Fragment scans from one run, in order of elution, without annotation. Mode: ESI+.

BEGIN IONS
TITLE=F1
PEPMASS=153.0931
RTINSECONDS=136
138.0689 999
153.0934 323
123.0426 316
135.0825 289
137.0586 170
139.0701 114
79.0213 111
82.0763 102
135.0514 73
110.0742 69
END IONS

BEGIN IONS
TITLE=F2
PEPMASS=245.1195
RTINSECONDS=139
151.0791 999
123.0817 339
108.0547 181
197.0540 154
175.0417 146
191.0700 142
187.0780 133
189.1249 123
83.0540 122
141.0698 112
END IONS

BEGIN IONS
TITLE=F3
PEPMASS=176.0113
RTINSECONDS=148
95.0101 999
104.0143 397
86.0045 358
116.0086 255
125.0115 188
77.0023 186
107.0012 102
86.9927 75
146.0063 70
96.0004 59
END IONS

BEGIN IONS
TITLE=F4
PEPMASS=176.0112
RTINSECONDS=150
95.0102 999
86.0042 297
116.0087 269
104.0141 170
86.9960 83
125.0129 81
77.0022 73
95.0567 52
146.0084 39
106.9936 37
END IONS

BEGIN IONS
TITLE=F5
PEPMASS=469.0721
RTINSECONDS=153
331.0542 999
349.0653 507
271.0518 446
289.0620 407
313.0422 332
253.0408 196
227.0612 172
245.0716 170
391.0618 157
225.0442 147
END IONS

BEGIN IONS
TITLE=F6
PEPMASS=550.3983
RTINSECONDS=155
550.3983 999
370.3312 923
532.3821 514
352.3267 333
388.3436 284
334.3100 238
371.3399 224
81.0709 170
533.3802 115
85.0241 110
END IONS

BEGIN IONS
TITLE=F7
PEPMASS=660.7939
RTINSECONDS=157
621.7902 999
189.0064 501
464.1071 394
622.2859 359
498.7540 351
381.0771 310
249.0279 239
489.7432 219
422.0910 216
423.0869 187
END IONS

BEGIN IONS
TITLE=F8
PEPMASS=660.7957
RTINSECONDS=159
621.7871 999
498.7505 437
622.2884 399
464.1081 382
381.0703 376
189.0065 301
249.0293 284
489.7443 282
170.9966 260
363.0638 199
END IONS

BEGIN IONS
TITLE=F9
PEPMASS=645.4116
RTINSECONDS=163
645.4078 999
136.0764 155
303.1459 102
112.0900 77
86.0970 62
211.1582 54
249.1599 45
227.1777 33
137.0798 30
199.1834 28
END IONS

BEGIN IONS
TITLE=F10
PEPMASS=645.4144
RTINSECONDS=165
645.4095 999
136.0767 127
86.0976 101
303.1458 65
211.1549 47
199.1815 43
112.0862 35
617.4279 31
213.1613 29
249.1597 27
END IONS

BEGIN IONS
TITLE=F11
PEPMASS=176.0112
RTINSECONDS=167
95.0105 999
86.0060 523
116.0068 485
104.0155 434
125.0111 401
86.9969 319
96.0047 318
137.0018 120
79.0219 105
76.9986 104
END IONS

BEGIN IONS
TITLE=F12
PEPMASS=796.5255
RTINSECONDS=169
536.4163 999
374.3646 431
356.3517 277
537.4254 235
338.3418 202
339.3484 79
357.3504 60
97.0291 45
85.0286 45
375.3656 44
END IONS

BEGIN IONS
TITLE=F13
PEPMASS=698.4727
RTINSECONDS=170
698.4706 999
374.3652 503
338.3425 481
536.4140 424
188.0930 185
81.0699 184
180.0923 163
518.4087 127
398.3711 126
357.3498 121
END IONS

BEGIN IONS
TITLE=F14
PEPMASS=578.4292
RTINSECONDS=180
578.4239 999
356.3532 962
416.3751 682
338.3417 594
320.3313 223
518.4057 189
357.3567 182
339.3448 153
417.3768 149
95.0871 108
END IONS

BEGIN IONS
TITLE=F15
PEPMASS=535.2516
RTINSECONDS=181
535.2491 999
338.3425 215
374.3625 173
356.3547 123
513.2401 73
526.2463 66
513.7407 45
520.2462 33
184.2053 31
136.0755 29
END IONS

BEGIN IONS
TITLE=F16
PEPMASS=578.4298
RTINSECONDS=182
356.3579 999
578.4300 853
338.3434 731
416.3751 492
518.4051 199
357.3548 124
417.3766 120
320.3351 106
339.3513 100
85.0306 83
END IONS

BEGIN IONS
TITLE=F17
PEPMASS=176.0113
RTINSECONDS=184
86.0049 999
95.0093 893
116.0057 584
104.0133 441
86.9938 335
146.0074 283
125.0102 195
106.9643 143
96.0088 137
108.9919 128
END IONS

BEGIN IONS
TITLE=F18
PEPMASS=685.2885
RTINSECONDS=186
380.1011 999
525.1131 802
627.1495 391
389.0982 314
607.2661 270
170.9991 262
291.0396 247
393.0612 216
233.0542 198
237.0276 178
END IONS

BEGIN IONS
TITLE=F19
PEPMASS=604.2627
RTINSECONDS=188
526.2461 999
381.0735 957
189.0051 587
495.1054 530
526.7460 435
231.0219 364
170.9995 363
119.0865 341
109.1013 325
308.0793 309
END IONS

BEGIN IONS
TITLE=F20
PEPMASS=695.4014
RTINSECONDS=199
353.1956 999
365.1019 498
354.1982 119
366.1053 81
350.1872 63
350.6888 43
350.0779 31
335.0587 23
381.1895 20
351.1926 16
END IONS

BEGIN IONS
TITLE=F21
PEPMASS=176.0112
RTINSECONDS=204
95.0098 999
86.0046 738
116.0062 530
104.0158 519
86.9939 211
137.0067 169
76.9979 114
96.0054 111
121.9329 93
116.0941 79
END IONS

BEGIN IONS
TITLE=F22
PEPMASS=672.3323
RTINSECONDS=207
165.0930 999
123.0466 542
257.0710 525
239.0601 496
346.1575 376
137.0965 293
166.0963 285
349.1637 260
509.2461 185
225.1128 178
END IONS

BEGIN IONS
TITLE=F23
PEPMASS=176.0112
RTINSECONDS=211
95.0099 999
104.0146 555
146.0075 245
116.0060 237
86.0055 163
77.9911 150
117.0017 124
125.0143 120
95.9999 88
109.0027 73
END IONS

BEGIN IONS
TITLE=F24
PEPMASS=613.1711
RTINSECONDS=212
613.1725 999
309.0745 469
327.0875 440
310.0788 153
224.0130 79
328.0900 63
408.1549 43
225.0261 42
203.0368 41
431.3712 39
END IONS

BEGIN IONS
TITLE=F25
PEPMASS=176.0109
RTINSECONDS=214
95.0102 999
86.0052 410
104.0151 314
146.0089 197
116.0079 174
77.0004 69
86.9931 69
105.0146 55
108.9977 54
147.0094 50
END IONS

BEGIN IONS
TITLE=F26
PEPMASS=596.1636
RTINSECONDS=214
596.1616 999
309.0752 295
224.0089 175
225.0133 50
309.0360 35
311.0622 34
308.0639 34
310.0801 32
307.0650 28
242.0223 26
END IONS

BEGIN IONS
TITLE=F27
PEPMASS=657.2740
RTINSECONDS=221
229.0878 999
329.1416 776
247.0989 152
230.0918 117
330.1455 111
214.0636 92
211.0763 57
213.0569 46
83.0513 46
331.1517 40
END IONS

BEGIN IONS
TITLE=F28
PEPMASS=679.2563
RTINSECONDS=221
351.1248 999
369.1368 233
331.1570 155
352.1227 132
230.0952 100
229.0867 73
330.1506 60
367.2125 53
332.1593 53
329.1414 48
END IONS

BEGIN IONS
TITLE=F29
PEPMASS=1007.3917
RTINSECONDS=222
351.1235 999
369.1337 272
352.1264 132
353.1395 117
370.1354 43
229.0894 41
109.1002 40
353.0938 37
679.2502 37
97.0961 33
END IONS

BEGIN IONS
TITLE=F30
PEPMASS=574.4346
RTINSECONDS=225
412.3821 999
413.3860 302
574.4340 292
394.3718 177
336.3273 102
376.3596 46
395.3716 43
354.3403 28
337.3329 26
355.3457 21
END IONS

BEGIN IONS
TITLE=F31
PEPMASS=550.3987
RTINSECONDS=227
335.2974 999
353.3098 677
149.1350 337
317.2817 225
336.3003 211
121.1056 204
123.1194 148
288.0359 140
113.1001 118
135.1243 116
END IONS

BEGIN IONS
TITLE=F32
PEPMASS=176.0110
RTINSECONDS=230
95.0114 999
104.0158 577
146.0098 363
86.0044 215
107.0005 202
95.9982 135
99.9746 132
116.1510 119
147.0077 100
86.9953 98
END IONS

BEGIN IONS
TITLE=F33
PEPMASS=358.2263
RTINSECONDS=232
165.0925 999
137.0611 187
123.0471 178
179.1055 165
207.1033 107
137.0965 87
150.0676 68
149.0632 57
91.0565 43
122.0738 39
END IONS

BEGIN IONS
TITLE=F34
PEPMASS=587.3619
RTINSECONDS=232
411.2560 999
165.0922 393
207.1020 321
412.2623 190
233.1195 155
149.0601 154
191.1119 149
411.2077 90
285.1534 87
159.1163 83
END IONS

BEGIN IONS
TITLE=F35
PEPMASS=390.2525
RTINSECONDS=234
165.0922 999
179.1050 624
239.1289 503
197.1181 470
137.0608 429
147.0803 383
119.0878 320
271.1567 207
123.0483 203
105.0727 198
END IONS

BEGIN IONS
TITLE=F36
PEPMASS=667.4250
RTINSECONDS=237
587.4254 999
667.4191 855
588.4407 330
589.4276 151
258.2143 117
95.0874 110
170.1077 92
587.3109 91
151.0709 72
415.3196 68
END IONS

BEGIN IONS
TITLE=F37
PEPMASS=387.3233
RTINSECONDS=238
387.3218 999
155.0166 226
173.0589 206
157.0313 112
156.0221 74
123.0466 69
140.0805 69
125.0602 57
172.0519 43
139.0725 34
END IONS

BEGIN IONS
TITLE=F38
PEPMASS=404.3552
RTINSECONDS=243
404.3546 999
137.0614 368
179.1077 157
369.3178 143
239.1301 142
165.0909 134
387.3255 132
173.0994 80
147.0805 72
207.1031 65
END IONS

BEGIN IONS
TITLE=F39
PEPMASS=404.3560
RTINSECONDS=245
404.3521 999
137.0584 425
149.0609 159
386.3349 141
123.0481 116
83.0854 101
306.2365 101
93.0699 95
71.0500 94
142.0758 86
END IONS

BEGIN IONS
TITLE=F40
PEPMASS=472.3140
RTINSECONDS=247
244.0625 999
197.1190 252
226.0524 202
454.2994 180
121.0646 121
245.0661 96
198.0576 95
455.3022 86
243.0553 85
135.0800 72
END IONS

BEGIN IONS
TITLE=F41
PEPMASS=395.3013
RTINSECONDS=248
395.2997 999
155.0178 424
170.0404 279
137.0612 191
123.0458 105
124.0531 101
169.0316 53
380.2779 49
183.0476 42
156.0202 37
END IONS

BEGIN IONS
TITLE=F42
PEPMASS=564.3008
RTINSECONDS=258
322.0406 999
243.0552 561
546.2900 402
244.0599 85
547.2840 53
323.0440 32
225.0490 29
259.0602 24
564.3033 22
371.2668 22
END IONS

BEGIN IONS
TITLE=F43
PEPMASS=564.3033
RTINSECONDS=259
322.0394 999
243.0553 639
546.2902 297
323.0411 153
242.0480 114
244.0573 102
304.0265 44
119.0859 37
547.2943 32
225.0387 31
END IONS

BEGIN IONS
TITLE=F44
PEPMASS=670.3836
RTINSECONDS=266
165.0921 999
249.1500 134
166.0952 104
137.0965 82
147.0815 70
207.1010 63
123.0435 61
183.1030 45
225.1140 44
135.0814 37
END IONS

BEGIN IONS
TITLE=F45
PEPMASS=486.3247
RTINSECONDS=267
244.0614 999
454.2962 233
226.0497 128
198.0568 87
245.0629 63
455.2974 47
227.0529 33
436.2851 23
243.0541 18
172.0772 17
END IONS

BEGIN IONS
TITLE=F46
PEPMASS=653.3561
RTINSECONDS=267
165.0927 999
166.0943 111
123.0460 100
207.1022 98
249.1491 97
147.0793 70
109.1007 63
85.0651 53
267.1563 50
119.0867 48
END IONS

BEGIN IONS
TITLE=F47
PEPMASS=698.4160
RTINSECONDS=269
165.0918 999
371.1861 985
353.1771 904
311.1677 521
207.1016 371
343.1948 336
413.1930 287
431.2081 247
372.1868 212
529.2868 207
END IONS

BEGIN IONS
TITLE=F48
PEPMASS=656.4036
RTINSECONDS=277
165.0924 999
137.0982 168
249.1503 166
123.0463 92
313.2046 85
477.2885 85
166.0950 80
71.0878 60
99.0829 59
147.0815 54
END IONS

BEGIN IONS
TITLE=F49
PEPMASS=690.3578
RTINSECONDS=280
690.3556 999
381.1939 197
165.0926 138
587.2809 101
629.3301 81
305.1735 70
382.1927 66
630.3330 51
271.1287 50
85.0669 45
END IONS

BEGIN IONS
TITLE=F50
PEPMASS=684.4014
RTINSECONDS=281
165.0919 999
239.1292 139
179.1075 124
249.1521 117
166.0967 82
341.1967 76
207.1037 74
147.0819 68
197.1181 65
257.1389 60
END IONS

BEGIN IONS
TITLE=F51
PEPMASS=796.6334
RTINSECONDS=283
634.5815 999
338.3440 926
616.5699 591
356.3563 443
598.5554 383
635.5741 309
617.5733 267
339.3458 243
320.3384 180
294.3209 159
END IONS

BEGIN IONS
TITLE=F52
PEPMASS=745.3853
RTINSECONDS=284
165.0927 999
584.5621 183
338.3460 175
566.5538 156
239.1287 106
109.0990 97
249.1496 95
119.0886 79
141.0556 77
548.5416 76
END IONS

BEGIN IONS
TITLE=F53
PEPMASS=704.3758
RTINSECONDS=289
704.3719 999
395.2011 159
643.3448 137
601.3007 137
644.3544 71
396.2117 69
165.0922 54
602.3015 35
271.1318 27
363.1795 25
END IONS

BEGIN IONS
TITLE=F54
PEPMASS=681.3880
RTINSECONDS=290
165.0917 999
540.4934 202
406.2527 170
153.1017 165
132.0568 155
161.0464 143
225.0987 139
541.0748 137
123.0519 136
71.0779 129
END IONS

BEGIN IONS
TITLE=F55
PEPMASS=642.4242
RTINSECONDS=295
509.3146 999
311.1685 609
477.2914 584
329.1783 453
361.2024 379
283.1692 334
165.0927 320
259.1709 309
459.2760 308
343.1931 302
END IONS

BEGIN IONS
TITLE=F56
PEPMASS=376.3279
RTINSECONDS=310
79.0218 999
298.3128 934
299.3129 177
297.0980 57
80.0278 45
85.1018 34
END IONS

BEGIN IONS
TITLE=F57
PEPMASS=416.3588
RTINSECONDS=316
79.0226 999
338.3446 691
339.3481 172
321.3184 113
83.0877 109
303.3102 87
114.0922 74
128.1048 57
121.1015 49
268.2608 43
END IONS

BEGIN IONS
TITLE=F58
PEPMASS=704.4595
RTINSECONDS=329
322.0400 999
243.0540 589
532.2755 560
323.0428 142
533.2775 134
244.0577 81
242.0459 35
324.0392 35
534.2765 23
259.0500 23
END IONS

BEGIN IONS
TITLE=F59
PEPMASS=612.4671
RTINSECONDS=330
244.0618 999
440.2825 411
245.0654 131
226.0508 125
441.2859 89
198.0550 34
454.2954 29
422.2718 29
227.0507 17
243.0516 17
END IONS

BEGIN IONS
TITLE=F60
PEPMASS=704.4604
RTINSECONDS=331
322.0412 999
243.0554 624
532.2776 521
533.2793 120
323.0434 100
244.0569 86
324.0476 36
242.0534 31
256.0596 15
259.0426 15
END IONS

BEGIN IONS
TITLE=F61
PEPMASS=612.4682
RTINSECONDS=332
244.0632 999
440.2832 360
226.0512 156
245.0669 115
441.2849 61
240.0672 50
227.0564 39
172.0762 38
198.0516 24
242.0509 23
END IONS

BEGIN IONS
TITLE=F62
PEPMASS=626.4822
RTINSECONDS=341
244.0613 999
454.2970 384
455.2977 147
245.0664 129
226.0518 125
436.2910 34
243.0535 30
257.0606 30
285.0527 28
455.2186 25
END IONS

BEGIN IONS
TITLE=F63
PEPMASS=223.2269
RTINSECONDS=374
150.1377 999
149.1331 765
108.0911 487
93.0698 466
107.0878 392
206.1980 316
105.0720 270
79.0542 215
94.0763 138
109.1040 127
END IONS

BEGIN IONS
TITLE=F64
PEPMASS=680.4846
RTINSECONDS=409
663.4507 999
495.2660 885
607.3924 627
551.3259 537
439.2027 510
664.4558 352
383.1400 267
496.2693 224
327.0779 144
608.3936 131
END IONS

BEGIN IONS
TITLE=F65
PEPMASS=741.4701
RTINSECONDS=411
663.4521 999
495.2664 781
607.3893 564
439.2022 461
551.3272 459
383.1408 275
664.4553 250
496.2675 241
608.3884 144
440.2105 101
END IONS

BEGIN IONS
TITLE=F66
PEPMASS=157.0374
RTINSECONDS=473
79.0223 999
95.0112 360
104.0156 180
86.0049 135
116.0065 125
86.9973 103
96.0011 82
97.0047 73
102.9452 33
118.9487 28
END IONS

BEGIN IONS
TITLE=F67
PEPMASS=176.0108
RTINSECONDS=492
95.0101 999
104.0152 667
116.0065 425
86.0043 229
146.0073 183
77.0005 134
72.9923 129
77.9890 128
96.0035 125
96.9986 113
END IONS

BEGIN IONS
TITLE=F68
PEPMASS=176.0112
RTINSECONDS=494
95.0108 999
86.0038 302
116.0061 279
104.0151 274
86.9952 98
77.9922 89
96.0014 80
115.9341 53
137.0045 44
87.9973 38
END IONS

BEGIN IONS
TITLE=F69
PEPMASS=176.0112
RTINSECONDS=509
95.0100 999
86.0045 455
116.0075 364
104.0149 232
76.9986 163
95.9979 128
87.9957 108
109.9910 107
107.0017 71
77.9910 69
END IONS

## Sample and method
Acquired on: Maxis II HD Bruker q-TOF
Run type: standard
Material: 2,4-dihydroxy-3,5,6-trimethylbenzoic acid
Dataset: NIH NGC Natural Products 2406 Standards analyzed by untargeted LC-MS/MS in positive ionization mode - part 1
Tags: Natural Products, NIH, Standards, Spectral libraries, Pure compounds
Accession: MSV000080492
